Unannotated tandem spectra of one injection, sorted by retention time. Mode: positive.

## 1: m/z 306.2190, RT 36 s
(84.082, 0.53)|(142.123, 1.00)|(165.103, 0.80)

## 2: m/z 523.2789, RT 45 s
(155.095, 0.03)|(181.098, 0.03)|(203.080, 0.08)|(219.075, 0.14)|(245.100, 0.05)|(267.078, 0.39)|(273.103, 0.05)|(273.133, 1.00)|(279.088, 0.05)|(279.142, 0.07)|(301.054, 0.04)

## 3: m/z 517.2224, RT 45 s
(203.080, 0.21)|(267.078, 1.00)|(273.133, 0.22)

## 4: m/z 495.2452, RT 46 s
(110.072, 0.11)|(125.072, 0.04)|(166.062, 0.07)|(178.135, 0.06)|(181.098, 0.23)|(223.156, 0.06)|(245.096, 0.29)|(251.151, 1.00)|(267.078, 0.05)

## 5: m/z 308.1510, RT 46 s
(132.102, 0.03)|(158.061, 0.03)|(170.084, 0.08)|(203.080, 0.28)|(236.106, 0.28)|(263.130, 0.45)|(264.138, 0.52)|(267.078, 1.00)|(291.125, 0.05)|(308.151, 1.00)

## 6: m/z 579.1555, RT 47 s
(203.080, 0.12)|(225.062, 0.08)|(267.078, 1.00)|(289.060, 0.35)

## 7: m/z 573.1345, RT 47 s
(165.217, 0.03)|(181.098, 0.03)|(255.067, 0.08)|(267.078, 0.13)|(283.044, 0.10)|(301.054, 0.97)|(312.098, 0.04)|(319.065, 0.33)|(329.079, 0.05)|(329.126, 0.06)|(329.162, 0.05)|(463.134, 0.07)|(472.382, 0.03)|(527.132, 1.00)

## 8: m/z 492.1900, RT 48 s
(203.080, 0.20)|(248.102, 0.22)|(267.078, 1.00)

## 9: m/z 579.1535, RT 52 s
(203.080, 0.14)|(225.062, 0.06)|(267.078, 1.00)|(289.060, 0.25)

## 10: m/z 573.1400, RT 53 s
(255.066, 0.10)|(283.043, 0.10)|(301.054, 1.00)|(319.065, 0.33)|(463.134, 0.09)|(527.133, 0.87)

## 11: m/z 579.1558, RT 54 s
(203.080, 0.14)|(225.062, 0.05)|(267.078, 1.00)|(289.060, 0.25)

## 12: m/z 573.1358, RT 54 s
(255.066, 0.10)|(283.043, 0.10)|(301.054, 1.00)|(319.065, 0.33)|(463.134, 0.08)|(527.133, 0.92)

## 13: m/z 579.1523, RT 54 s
(203.080, 0.14)|(225.062, 0.05)|(267.078, 1.00)|(289.060, 0.24)

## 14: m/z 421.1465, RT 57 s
(84.961, 0.46)|(102.971, 0.06)|(177.064, 0.41)|(203.080, 0.23)|(243.066, 0.08)|(253.050, 0.08)|(261.077, 0.05)|(267.078, 1.00)|(271.061, 0.83)|(289.072, 0.26)

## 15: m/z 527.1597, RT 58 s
(147.054, 0.03)|(166.048, 0.10)|(203.080, 0.13)|(219.075, 1.00)|(267.078, 0.55)|(283.073, 0.57)|(283.106, 0.14)|(301.054, 0.05)

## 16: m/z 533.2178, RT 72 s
(131.059, 0.04)|(267.078, 0.04)|(273.133, 1.00)|(278.091, 0.92)|(283.073, 0.33)

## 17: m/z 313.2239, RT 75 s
(84.961, 0.06)|(169.134, 1.00)|(180.089, 0.42)|(181.093, 0.57)|(197.129, 0.91)|(201.103, 0.41)|(244.062, 0.14)|(253.106, 0.06)|(262.072, 0.04)|(283.168, 0.04)|(295.060, 0.10)|(295.126, 0.04)|(296.199, 0.11)|(313.220, 0.11)

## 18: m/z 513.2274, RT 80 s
(235.121, 0.11)|(245.082, 1.00)|(250.116, 0.10)|(263.093, 0.57)|(267.079, 0.11)|(271.098, 0.11)|(273.077, 0.32)|(286.155, 0.12)|(289.108, 0.50)|(299.092, 0.55)|(317.103, 0.97)|(397.177, 0.86)|(415.188, 0.35)|(441.202, 0.24)

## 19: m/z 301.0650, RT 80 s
(151.124, 1.00)|(165.103, 0.03)|(237.068, 0.12)|(283.118, 0.03)|(301.065, 0.22)

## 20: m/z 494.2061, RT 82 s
(203.080, 0.24)|(205.082, 0.05)|(249.101, 0.05)|(267.078, 1.00)|(267.110, 0.06)|(284.093, 0.10)|(285.096, 0.08)|(302.103, 0.07)|(303.107, 0.07)|(494.213, 0.12)

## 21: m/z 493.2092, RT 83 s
(250.119, 0.07)|(266.084, 0.11)|(266.112, 0.09)|(266.151, 0.03)|(267.079, 0.04)|(284.093, 1.00)|(302.103, 0.68)|(302.137, 0.04)|(493.210, 0.67)

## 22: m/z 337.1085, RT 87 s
(84.961, 0.03)|(151.124, 0.16)|(163.007, 0.12)|(181.018, 0.26)|(190.018, 0.05)|(199.030, 0.04)|(199.090, 0.08)|(208.029, 0.38)|(226.039, 0.96)|(236.024, 0.78)|(244.050, 0.14)|(254.035, 1.00)|(272.046, 0.04)|(277.051, 0.04)

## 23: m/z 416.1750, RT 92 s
(142.160, 0.05)|(209.127, 0.08)|(230.091, 0.03)|(255.066, 0.19)|(273.077, 1.00)|(287.092, 0.08)|(291.088, 0.19)|(301.073, 0.18)|(305.104, 0.06)|(315.088, 0.39)|(333.098, 0.22)

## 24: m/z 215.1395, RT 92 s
(85.040, 0.08)|(86.097, 0.30)|(101.072, 0.09)|(107.061, 0.14)|(113.072, 0.11)|(139.087, 0.22)|(141.066, 0.17)|(141.103, 0.50)|(141.139, 0.17)|(169.077, 0.07)|(169.134, 1.00)|(170.081, 0.22)|(187.145, 0.12)|(197.129, 0.48)

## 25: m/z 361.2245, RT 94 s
(134.061, 0.03)|(172.095, 0.28)|(175.087, 1.00)|(297.077, 0.04)

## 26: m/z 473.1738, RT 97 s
(84.961, 0.31)|(102.971, 0.05)|(222.008, 0.04)|(250.040, 0.04)|(251.043, 0.05)|(278.034, 0.03)|(279.037, 0.03)|(279.067, 0.08)|(297.077, 1.00)|(315.087, 0.30)

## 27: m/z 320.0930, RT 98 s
(84.961, 0.60)|(102.971, 0.08)|(149.075, 0.06)|(172.040, 0.03)|(220.101, 0.11)|(279.066, 0.08)|(297.077, 1.00)|(315.087, 0.31)

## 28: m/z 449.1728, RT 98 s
(84.961, 0.44)|(203.997, 0.07)|(222.009, 0.09)|(222.086, 0.12)|(231.114, 0.17)|(250.039, 0.09)|(251.044, 0.09)|(259.109, 0.44)|(273.076, 0.09)|(278.034, 0.08)|(279.037, 0.08)|(279.067, 0.07)|(297.077, 1.00)|(315.088, 0.35)

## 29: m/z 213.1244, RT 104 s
(123.092, 0.06)|(135.092, 0.46)|(147.092, 0.08)|(149.108, 0.36)|(151.087, 0.09)|(159.092, 0.05)|(165.103, 0.07)|(177.103, 0.88)|(181.134, 0.10)|(185.108, 0.16)|(195.113, 0.53)|(213.122, 1.00)

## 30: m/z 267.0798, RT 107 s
(84.082, 0.04)|(148.040, 0.03)|(153.139, 0.03)|(175.071, 0.06)|(176.056, 0.05)|(191.046, 0.02)|(203.080, 0.46)|(205.082, 0.65)|(237.108, 0.09)|(267.079, 1.00)

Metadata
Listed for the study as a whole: Epicoccum, Bacillus
Instrument: Q Exactive
Preparation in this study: Crude extracts of 1 L cultures grown for 1 week; analysed on a Q Exactive mass spectrometer.
Time: 1 week
Material: crude extract of culture
Dataset: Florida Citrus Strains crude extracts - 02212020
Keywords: citrus
Accession: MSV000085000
